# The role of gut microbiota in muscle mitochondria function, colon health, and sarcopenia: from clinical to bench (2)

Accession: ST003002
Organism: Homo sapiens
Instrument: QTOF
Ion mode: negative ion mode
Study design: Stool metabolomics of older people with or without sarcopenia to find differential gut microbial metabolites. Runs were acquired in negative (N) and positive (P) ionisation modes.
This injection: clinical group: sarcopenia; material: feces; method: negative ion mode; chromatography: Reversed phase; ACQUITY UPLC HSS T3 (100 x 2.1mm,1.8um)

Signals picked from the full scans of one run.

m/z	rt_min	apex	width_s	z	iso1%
311.881	3.12	7.2e2	3	-	-
313.878	3.12	7.2e2	3	-	-
495.153	3.12	6.9e2	3	-	-
107.051	3.12	6.4e2	2	-	-
517.134	3.12	4.4e2	2	-	-
455.144	3.12	3.9e2	2	-	-
955.968	3.12	2.9e2	10	-	-
379.139	3.13	1.1e3	4	-	-
482.162	3.13	5.7e2	2	-	-
97.961	3.13	3.1e2	2	-	-
186.113	3.14	6.4e2	2	-	-
198.907	3.14	3.2e2	5	-	-
677.225	3.16	8.7e2	3	-	-
184.884	3.16	2.6e2	3	-	-
375.129	3.17	6.4e2	2	-	-
163.040	3.17	6.3e2	5	-	-
255.088	3.17	5.9e2	2	-	-
411.107	3.17	5.5e2	3	-	-
438.126	3.17	4.8e2	2	-	-
167.035	3.17	4.4e2	6	-	-
261.133	3.17	3.7e2	4	-	-
305.106	3.19	1.1e3	3	-	-
243.899	3.19	5.2e2	5	-	-
291.988	3.19	3.4e2	3	-	-
195.030	3.19	3.3e2	2	-	-
311.116	3.19	6.2e2	2	-	-
220.061	3.20	5.6e2	2	-	-
194.956	3.20	2.3e2	3	-	-
791.377	3.21	4.5e2	2	-	-
347.124	3.21	3.0e2	3	-	-
287.102	3.22	5.9e2	5	-	-
269.913	3.22	3.1e2	5	-	-
201.889	3.23	5.5e2	83	-	-
331.119	3.23	4.3e2	2	-	-
281.106	3.24	7.8e2	3	-	-
231.069	3.24	1.1e3	3	-	-
285.171	3.24	7.6e2	2	-	-
363.144	3.24	5.5e2	3	-	-
289.129	3.24	3.6e2	6	-	-
319.138	3.24	3.6e2	5	-	-
